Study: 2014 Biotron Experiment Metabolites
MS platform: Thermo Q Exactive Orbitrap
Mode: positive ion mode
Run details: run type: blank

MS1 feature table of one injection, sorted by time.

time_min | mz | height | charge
1.60 | 139.050 | 5.1e4 | -
1.64 | 111.040 | 1.9e5 | -
1.64 | 81.521 | 1.6e5 | -
1.64 | 93.016 | 1.4e5 | -
1.64 | 70.013 | 1.4e5 | -
1.64 | 129.053 | 2.1e5 | -
1.66 | 139.050 | 5.4e4 | -
1.67 | 185.989 | 5.0e4 | -
1.69 | 108.045 | 4.1e4 | -
1.72 | 108.045 | 4.0e4 | -
1.73 | 139.050 | 5.1e4 | -
1.73 | 137.059 | 3.7e4 | -
1.76 | 139.050 | 5.1e4 | -
1.83 | 139.050 | 5.0e4 | -
1.84 | 202.191 | 4.2e4 | -
1.85 | 114.030 | 8.3e4 | -
1.85 | 108.045 | 4.1e4 | -
1.85 | 79.520 | 4.0e4 | -
1.88 | 126.055 | 1.6e5 | -
1.88 | 139.050 | 4.9e4 | -
1.93 | 114.030 | 8.7e4 | -
1.96 | 158.003 | 2.3e5 | -
1.98 | 137.060 | 3.6e4 | -
1.99 | 139.050 | 5.3e4 | -
2.00 | 131.082 | 1.8e5 | -
2.00 | 176.140 | 1.1e5 | -
2.02 | 153.064 | 2.5e5 | -
2.03 | 139.050 | 4.5e4 | -
2.06 | 112.040 | 8.8e4 | -
2.10 | 250.939 | 5.1e4 | -
2.11 | 108.537 | 6.1e4 | -
2.14 | 104.524 | 1.2e5 | -
2.14 | 114.030 | 8.1e4 | -
2.14 | 81.508 | 4.4e4 | -
2.14 | 137.060 | 3.6e4 | -
2.15 | 111.040 | 1.6e5 | -
2.15 | 100.033 | 9.3e4 | -
2.15 | 76.516 | 5.4e4 | -
2.15 | 274.919 | 4.2e4 | -
2.16 | 112.040 | 8.4e4 | -
2.18 | 113.964 | 2.2e5 | -
2.20 | 139.050 | 4.6e4 | -
2.23 | 139.050 | 4.2e4 | -
2.23 | 137.059 | 3.6e4 | -
2.27 | 104.524 | 1.2e5 | -
2.30 | 148.019 | 1.6e5 | -
2.30 | 139.050 | 4.6e4 | -
2.35 | 139.050 | 4.6e4 | -
2.36 | 279.925 | 4.7e4 | -
2.37 | 112.040 | 8.1e4 | -
2.44 | 145.954 | 3.9e4 | -
2.46 | 132.004 | 1.1e5 | -
2.46 | 241.974 | 3.8e4 | -
2.46 | 194.992 | 3.6e4 | -
2.46 | 104.524 | 1.6e5 | -
2.46 | 111.040 | 1.4e5 | -
2.47 | 139.050 | 4.7e4 | -
2.49 | 139.050 | 4.5e4 | -
2.51 | 137.060 | 3.7e4 | -
2.52 | 91.028 | 1.1e5 | -
2.52 | 223.963 | 7.4e4 | -
2.55 | 116.011 | 4.9e4 | -
2.58 | 139.050 | 4.9e4 | -
2.65 | 139.050 | 4.4e4 | -
2.65 | 120.024 | 2.1e5 | -
2.67 | 178.951 | 3.6e4 | -
2.69 | 154.993 | 1.8e5 | -
2.69 | 175.060 | 6.2e4 | -
2.70 | 149.941 | 4.7e4 | -
2.70 | 139.050 | 4.1e4 | -
2.77 | 139.050 | 4.8e4 | -
2.79 | 131.975 | 8.4e4 | -
2.80 | 183.989 | 8.5e4 | -
2.81 | 114.030 | 7.3e4 | -
2.82 | 104.524 | 1.4e5 | -
2.83 | 139.050 | 4.6e4 | -
2.83 | 137.060 | 3.9e4 | -
2.86 | 154.993 | 1.6e5 | -
2.87 | 139.050 | 4.0e4 | -
2.90 | 154.993 | 1.8e5 | -
2.93 | 154.993 | 1.7e5 | -
2.93 | 199.997 | 8.9e4 | -
2.94 | 126.055 | 1.5e5 | -
2.95 | 93.016 | 1.4e5 | -
2.95 | 91.028 | 1.1e5 | -
2.95 | 92.523 | 4.1e4 | -
2.95 | 139.050 | 3.9e4 | -
2.97 | 81.508 | 4.6e4 | -
2.98 | 111.040 | 1.4e5 | -
2.99 | 186.930 | 4.3e4 | -
3.01 | 139.050 | 4.9e4 | -
3.03 | 144.992 | 4.8e4 | -
3.08 | 139.050 | 4.4e4 | -
3.11 | 181.002 | 3.9e4 | -
3.13 | 139.050 | 4.4e4 | -
3.17 | 104.524 | 8.6e4 | -
3.18 | 114.030 | 7.0e4 | -
3.20 | 165.982 | 3.7e4 | -
3.23 | 124.015 | 3.0e5 | -
3.27 | 140.962 | 4.6e4 | -
